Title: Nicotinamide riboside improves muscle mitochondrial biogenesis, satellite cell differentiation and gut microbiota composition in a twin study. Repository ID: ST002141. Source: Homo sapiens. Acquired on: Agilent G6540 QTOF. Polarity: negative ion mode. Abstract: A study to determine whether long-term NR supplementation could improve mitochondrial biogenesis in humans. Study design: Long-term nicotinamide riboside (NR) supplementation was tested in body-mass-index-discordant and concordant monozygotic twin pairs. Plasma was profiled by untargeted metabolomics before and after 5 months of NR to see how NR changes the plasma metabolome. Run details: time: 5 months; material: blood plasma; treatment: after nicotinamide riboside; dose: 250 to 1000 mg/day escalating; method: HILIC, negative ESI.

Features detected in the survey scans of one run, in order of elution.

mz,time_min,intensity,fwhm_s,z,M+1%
444.990,1.56,9.9e2,8,-,-
436.993,1.56,8.8e2,4,-,-
843.008,1.56,8.1e2,49,-,-
368.985,1.57,1.2e3,5,-,-
386.989,1.57,1.1e3,7,-,-
642.996,1.57,1.1e3,16,-,-
719.002,1.57,8.7e2,28,-,-
400.994,1.59,1.3e3,32,-,-
426.990,1.59,1.3e3,29,-,-
614.995,1.59,1.0e3,6,-,-
693.008,1.60,8.1e2,14,-,-
546.999,1.61,1.1e3,22,-,-
633.000,1.61,9.7e2,20,-,-
274.994,1.61,9.3e2,34,-,-
759.003,1.61,9.3e2,15,-,-
603.004,1.61,9.3e2,8,-,-
342.989,1.61,9.0e2,7,-,-
352.986,1.61,8.8e2,3,-,-
354.995,1.61,8.2e2,13,-,-
364.995,1.61,8.2e2,13,-,-
534.996,1.62,1.0e3,24,-,-
437.000,1.62,1.0e3,3,-,-
338.998,1.62,9.3e2,10,-,-
717.003,1.62,8.9e2,26,-,-
526.993,1.62,8.3e2,9,-,-
430.996,1.63,1.2e3,22,-,-
695.003,1.63,1.1e3,37,-,-
494.996,1.63,1.1e3,13,-,-
500.277,1.63,1.0e3,2,-,-
690.996,1.63,9.5e2,13,-,-
410.999,1.63,9.5e2,10,-,-
372.995,1.63,9.4e2,20,-,-
520.994,1.63,8.5e2,6,-,-
647.009,1.64,9.1e2,11,-,-
514.994,1.64,8.9e2,9,-,-
725.004,1.64,8.6e2,26,-,-
476.991,1.64,8.2e2,9,-,-
530.999,1.65,1.2e3,6,-,-
418.995,1.65,1.1e3,21,-,-
354.989,1.65,1.1e3,8,-,-
336.991,1.65,9.8e2,15,-,-
414.998,1.65,9.6e2,20,-,-
601.003,1.65,9.3e2,3,-,-
394.988,1.65,8.2e2,6,-,-
506.995,1.66,1.2e3,32,-,-
370.998,1.66,1.2e3,14,-,-
488.994,1.66,1.1e3,17,-,-
392.990,1.66,9.7e2,17,-,-
703.000,1.67,8.8e2,19,-,-
278.991,1.67,8.3e2,6,-,-
511.000,1.67,8.3e2,6,-,-
837.005,1.67,8.2e2,23,-,-
224.999,1.68,1.0e3,13,-,-
567.002,1.68,9.8e2,12,-,-
733.004,1.68,8.6e2,12,-,-
645.002,1.68,8.1e2,7,-,-
586.999,1.69,1.2e3,31,-,-
711.001,1.69,1.0e3,22,-,-
585.002,1.69,9.7e2,6,-,-
503.002,1.69,9.4e2,8,-,-
474.995,1.69,9.4e2,15,-,-
359.070,1.69,9.2e2,2,-,-
761.002,1.69,8.3e2,2,-,-
923.005,1.69,8.1e2,43,-,-
294.984,1.70,1.2e3,4,-,-
595.000,1.70,1.1e3,42,-,-
508.993,1.70,1.1e3,30,-,-
576.999,1.70,1.0e3,15,-,-
422.997,1.70,9.4e2,3,-,-
340.992,1.70,9.2e2,8,-,-
499.004,1.70,9.0e2,5,-,-
604.995,1.70,8.9e2,4,-,-
561.000,1.71,1.0e3,11,-,-
649.001,1.71,9.9e2,29,-,-
606.997,1.71,9.4e2,24,-,-
780.998,1.71,8.8e2,22,-,-
518.993,1.71,8.6e2,6,-,-
362.994,1.71,8.4e2,9,-,-
480.993,1.72,1.3e3,6,-,-
456.998,1.72,1.0e3,4,-,-
382.998,1.72,9.5e2,15,-,-
388.995,1.72,8.9e2,4,-,-
629.001,1.72,8.5e2,7,-,-
620.994,1.72,8.5e2,3,-,-
903.012,1.72,8.1e2,10,-,-
476.278,1.73,1.3e3,4,-,-
486.999,1.73,1.1e3,32,-,-
406.995,1.73,1.1e3,21,-,-
423.004,1.73,1.1e3,6,-,-
532.997,1.73,1.0e3,16,-,-
655.001,1.73,1.0e3,39,-,-
366.992,1.73,9.3e2,13,-,-
290.988,1.73,8.5e2,4,-,-
625.002,1.74,9.8e2,10,-,-
598.993,1.74,9.7e2,11,-,-
482.996,1.76,1.1e3,21,-,-
590.993,1.76,1.0e3,20,-,-
568.996,1.76,9.6e2,32,-,-
519.003,1.76,9.4e2,2,-,-
746.996,1.76,9.1e2,6,-,-
550.999,1.76,9.0e2,14,-,-
839.005,1.76,8.5e2,32,-,-
466.994,1.77,1.1e3,10,-,-
438.995,1.77,1.0e3,46,-,-
510.993,1.77,9.4e2,5,-,-
735.000,1.77,8.6e2,28,-,-
428.993,1.77,8.2e2,4,-,-
352.991,1.77,8.1e2,6,-,-
292.989,1.78,1.1e3,33,-,-
564.999,1.78,1.0e3,13,-,-
322.990,1.79,1.0e3,9,-,-
610.999,1.79,9.8e2,14,-,-
354.989,1.79,9.2e2,5,-,-
793.005,1.79,9.1e2,49,-,-
446.988,1.79,8.8e2,7,-,-
841.003,1.79,8.7e2,30,-,-
516.995,1.80,9.8e2,6,-,-
236.981,1.80,8.8e2,34,-,-
627.001,1.80,8.8e2,18,-,-
633.002,1.80,8.6e2,9,-,-
370.997,1.81,1.3e3,6,-,-
330.995,1.81,9.3e2,4,-,-
320.996,1.81,9.2e2,13,-,-
296.997,1.82,1.2e3,12,-,-
599.000,1.82,1.1e3,17,-,-
514.994,1.82,9.8e2,3,-,-
619.000,1.82,9.8e2,17,-,-
324.995,1.82,9.1e2,13,-,-
511.003,1.82,8.8e2,4,-,-
360.990,1.82,8.3e2,10,-,-
698.994,1.83,1.1e3,21,-,-
597.000,1.83,1.1e3,67,-,-
452.998,1.83,1.1e3,20,-,-
767.006,1.83,1.0e3,34,-,-
651.001,1.83,9.2e2,25,-,-
811.011,1.83,9.0e2,24,-,-
783.002,1.83,8.9e2,13,-,-
566.997,1.83,8.6e2,7,-,-
683.011,1.83,8.3e2,6,-,-
629.006,1.83,8.3e2,4,-,-
582.996,1.84,1.0e3,24,-,-
302.990,1.84,9.3e2,24,-,-
642.995,1.84,8.5e2,11,-,-
412.995,1.84,8.4e2,12,-,-
230.989,1.85,1.0e3,14,-,-
242.988,1.85,9.7e2,10,-,-
446.996,1.85,9.4e2,6,-,-
528.995,1.85,9.3e2,15,-,-
342.989,1.85,8.6e2,4,-,-
739.000,1.85,8.4e2,2,-,-
424.996,1.85,8.2e2,3,-,-
765.004,1.85,8.1e2,21,1,50
396.996,1.86,1.1e3,17,-,-
382.996,1.86,1.1e3,45,-,-
604.996,1.86,1.1e3,16,-,-
737.003,1.86,9.9e2,20,-,-
794.996,1.86,8.6e2,6,-,-
625.000,1.86,8.5e2,8,-,-
422.997,1.87,1.1e3,11,-,-
460.993,1.87,1.0e3,4,-,-
430.995,1.87,9.8e2,14,-,-
635.001,1.87,8.5e2,24,-,-
334.993,1.87,8.5e2,9,-,-
518.996,1.88,1.1e3,7,-,-
370.995,1.88,1.0e3,58,-,-
392.994,1.88,9.3e2,23,-,-
572.997,1.88,9.2e2,23,-,-
428.999,1.88,9.0e2,13,-,-
513.002,1.88,8.7e2,16,-,-
715.000,1.88,8.7e2,18,-,-
797.004,1.88,8.2e2,39,-,-
342.996,1.88,8.1e2,12,-,-
653.004,1.89,1.1e3,17,-,-
262.994,1.89,1.0e3,49,-,-
537.000,1.89,1.0e3,23,-,-
608.996,1.89,9.5e2,23,-,-
119.036,1.89,8.1e2,13,-,-
464.998,1.90,1.1e3,24,-,-
468.994,1.90,1.1e3,28,-,-
638.997,1.90,1.0e3,21,-,-
444.994,1.90,9.5e2,23,-,-
552.998,1.90,9.0e2,7,1,47
570.993,1.90,8.1e2,7,-,-
520.997,1.91,1.1e3,37,-,-
314.989,1.91,1.1e3,4,-,-
436.996,1.91,1.0e3,4,-,-
696.999,1.91,9.5e2,19,-,-
776.996,1.91,8.7e2,10,-,-
450.996,1.92,1.1e3,15,-,-
584.997,1.92,1.1e3,14,-,-
416.999,1.92,1.1e3,12,-,-
456.994,1.92,1.0e3,25,-,-
504.997,1.92,9.7e2,6,-,-
713.002,1.92,9.3e2,32,-,-
1033.993,1.92,9.1e2,144,-,-
470.992,1.92,8.8e2,6,-,-
384.992,1.92,8.5e2,2,-,-
494.994,1.93,1.0e3,13,-,-
398.996,1.93,9.7e2,25,-,-
607.003,1.93,9.6e2,15,-,-
514.993,1.93,9.5e2,3,-,-
535.001,1.93,9.1e2,13,-,-
628.996,1.93,8.8e2,9,-,-
386.993,1.94,1.0e3,44,-,-
558.999,1.94,9.9e2,22,-,-
555.002,1.94,9.8e2,9,-,-
372.994,1.94,9.7e2,7,-,-
512.994,1.94,9.6e2,27,-,-
306.993,1.94,9.1e2,12,-,-
336.995,1.94,8.2e2,8,-,-
296.998,1.95,1.2e3,5,-,-
186.104,1.95,1.1e3,40,-,-
420.996,1.95,1.1e3,34,-,-
622.993,1.95,1.1e3,7,-,-
452.998,1.95,1.0e3,16,-,-
360.999,1.95,9.9e2,8,-,-
669.002,1.95,9.8e2,18,-,-
382.999,1.95,9.8e2,6,-,-
567.001,1.95,9.7e2,24,-,-
603.004,1.95,9.4e2,9,-,-
415.003,1.95,8.7e2,5,-,-
619.000,1.95,8.1e2,5,-,-
318.982,1.96,1.2e3,8,-,-
432.996,1.96,1.2e3,31,-,-
547.002,1.96,1.1e3,8,-,-
416.993,1.96,1.1e3,11,-,-
727.004,1.96,1.1e3,31,-,-
476.998,1.96,8.7e2,12,-,-
511.002,1.96,8.7e2,9,-,-
779.002,1.96,8.7e2,10,-,-
795.004,1.96,8.6e2,18,-,-
563.006,1.96,8.3e2,3,-,-
466.996,1.97,1.0e3,40,-,-
746.997,1.97,1.0e3,17,-,-
663.004,1.97,9.9e2,9,-,-
542.997,1.97,9.3e2,18,-,-
720.999,1.97,8.8e2,28,-,-
314.994,1.97,8.7e2,4,-,-
807.004,1.97,8.2e2,73,-,-
368.987,1.98,1.3e3,8,-,-
338.994,1.98,1.1e3,23,-,-
574.996,1.98,1.0e3,15,-,-
436.995,1.98,1.0e3,9,-,-
621.000,1.98,9.8e2,33,-,-
820.994,1.98,8.9e2,7,-,-
524.998,1.98,8.8e2,13,-,-
476.992,1.98,8.6e2,5,-,-
717.000,1.98,8.5e2,7,-,-
549.002,1.98,8.3e2,7,-,-
406.993,2.00,1.2e3,26,-,-
396.992,2.00,1.2e3,2,-,-
423.002,2.00,1.1e3,4,-,-
611.000,2.00,1.0e3,7,-,-
402.997,2.00,9.7e2,18,-,-
577.001,2.00,8.2e2,5,-,-
580.998,2.01,1.3e3,15,-,-
348.993,2.01,1.1e3,10,-,-
687.001,2.01,9.7e2,8,-,-
316.990,2.01,9.6e2,4,-,-
336.989,2.01,9.0e2,7,-,-
157.036,2.02,1.2e3,2,-,-
612.996,2.02,1.0e3,84,-,-
342.990,2.02,9.2e2,2,-,-
781.004,2.02,8.6e2,29,-,-
496.991,2.02,8.4e2,8,-,-
394.993,2.03,1.1e3,4,-,-
500.994,2.03,1.1e3,24,-,-
344.987,2.03,1.1e3,7,-,-
508.994,2.03,1.1e3,23,-,-
464.999,2.03,1.1e3,54,-,-
426.988,2.03,9.7e2,7,-,-
484.995,2.03,9.7e2,10,-,-
693.003,2.03,9.4e2,45,-,-
769.002,2.03,8.8e2,48,-,-
381.001,2.03,8.7e2,7,-,-
470.993,2.04,9.7e2,4,-,-
354.996,2.04,9.5e2,12,-,-
634.992,2.04,9.4e2,7,-,-
591.002,2.04,9.2e2,5,-,-
532.999,2.04,8.7e2,10,-,-
412.991,2.04,8.2e2,7,-,-
749.008,2.04,8.1e2,15,-,-
505.001,2.05,1.1e3,9,-,-
614.998,2.05,1.0e3,15,-,-
480.998,2.05,9.8e2,9,-,-
719.004,2.05,9.5e2,26,-,-
722.996,2.05,8.6e2,17,-,-
629.005,2.05,8.3e2,6,-,-
360.992,2.06,1.0e3,20,-,-
739.003,2.06,9.8e2,46,-,-
460.998,2.06,8.5e2,12,-,-
444.987,2.06,8.4e2,7,-,-
837.008,2.06,8.1e2,20,-,-
478.999,2.06,8.0e2,9,-,-
518.998,2.07,9.8e2,13,-,-
725.004,2.07,8.3e2,35,-,-
579.003,2.07,8.3e2,13,-,-
702.999,2.07,8.1e2,10,-,-
550.994,2.08,1.1e3,12,-,-
629.000,2.08,9.7e2,12,-,-
676.995,2.08,9.7e2,5,-,-
630.993,2.08,9.4e2,10,-,-
448.999,2.08,8.6e2,12,-,-
556.995,2.09,1.2e3,34,-,-
434.993,2.09,1.1e3,5,-,-
564.997,2.09,1.1e3,27,-,-
667.004,2.09,9.0e2,7,-,-
298.993,2.09,8.0e2,6,-,-
314.992,2.10,1.1e3,17,-,-
488.997,2.10,1.0e3,23,-,-
659.000,2.10,9.0e2,5,-,-
380.995,2.10,8.9e2,7,-,-
745.005,2.10,8.9e2,22,-,-
506.991,2.10,8.7e2,9,-,-
709.004,2.10,8.4e2,31,-,-
611.005,2.10,8.2e2,6,-,-
782.999,2.10,8.1e2,12,-,-
526.998,2.11,1.1e3,13,-,-
422.994,2.11,1.0e3,7,-,-
348.997,2.11,9.7e2,16,-,-
691.004,2.11,9.1e2,13,-,-
561.002,2.11,8.6e2,16,-,-
650.997,2.11,8.6e2,13,-,-
572.996,2.11,8.6e2,19,-,-
454.997,2.12,1.1e3,83,-,-
404.998,2.12,1.1e3,7,-,-
352.996,2.12,1.1e3,15,-,-
674.999,2.12,1.1e3,3,-,-
570.995,2.12,1.0e3,12,-,-
502.998,2.12,9.8e2,26,-,-
396.992,2.12,9.6e2,13,-,-
423.000,2.12,9.6e2,32,-,-
626.994,2.12,8.8e2,10,-,-
534.993,2.12,8.6e2,6,-,-
903.007,2.12,8.2e2,10,-,-
384.996,2.13,1.1e3,12,-,-
474.993,2.13,9.6e2,21,-,-
602.998,2.13,9.1e2,28,-,-
711.003,2.13,8.7e2,21,-,-
576.999,2.13,8.1e2,13,-,-
403.001,2.13,8.0e2,5,-,-
483.000,2.14,1.0e3,6,-,-
530.999,2.14,9.2e2,24,-,-
743.002,2.14,8.5e2,40,-,-
308.998,2.15,1.3e3,6,-,-
484.993,2.15,1.0e3,10,-,-
412.996,2.15,1.0e3,7,-,-
288.993,2.15,8.5e2,20,-,-
801.001,2.15,8.5e2,28,-,-
462.990,2.15,8.4e2,7,-,-
240.990,2.15,8.1e2,11,-,-
334.993,2.16,1.2e3,8,-,-
338.992,2.16,1.2e3,2,-,-
392.989,2.16,1.1e3,10,-,-
452.993,2.16,1.1e3,7,-,-
460.991,2.16,9.6e2,10,-,-
482.994,2.16,9.3e2,17,-,-
597.009,2.16,9.0e2,7,-,-
348.991,2.16,8.9e2,7,-,-
394.985,2.16,8.8e2,6,-,-
632.999,2.16,8.6e2,12,-,-
757.004,2.16,8.2e2,35,-,-
400.995,2.17,1.0e3,12,-,-
510.999,2.17,9.5e2,13,-,-
735.006,2.17,9.3e2,12,-,-
730.996,2.17,9.0e2,13,-,-
538.995,2.17,9.0e2,19,-,-
881.007,2.17,8.1e2,57,-,-
356.995,2.18,1.3e3,20,-,-
324.993,2.18,1.2e3,12,-,-
470.993,2.18,1.1e3,7,-,-
678.999,2.18,1.0e3,6,-,-
516.994,2.18,1.0e3,6,-,-
307.000,2.18,1.0e3,5,-,-
663.000,2.18,1.0e3,35,-,-
384.989,2.18,9.9e2,6,-,-
581.001,2.18,9.6e2,22,-,-
619.004,2.18,9.4e2,35,-,-
332.994,2.18,9.2e2,6,-,-
819.002,2.18,8.8e2,13,-,-
687.001,2.18,8.3e2,20,-,-
665.010,2.18,8.3e2,6,-,-
372.996,2.19,1.1e3,7,-,-
420.999,2.19,1.0e3,4,-,-
432.999,2.19,8.3e2,3,-,-
376.994,2.20,1.1e3,10,-,-
368.994,2.20,1.1e3,12,-,-
548.997,2.20,9.1e2,18,-,-
436.991,2.20,8.3e2,7,-,-
228.038,2.20,8.1e2,4,-,-
518.994,2.21,1.2e3,10,-,-
226.996,2.21,1.0e3,12,-,-
535.003,2.21,8.5e2,7,-,-
402.997,2.22,9.1e2,4,-,-
625.005,2.22,8.8e2,13,-,-
765.005,2.22,8.5e2,27,-,-
486.994,2.23,9.0e2,8,-,-
504.998,2.24,1.1e3,4,-,-
616.997,2.24,1.1e3,50,-,-
578.994,2.24,9.7e2,12,-,-
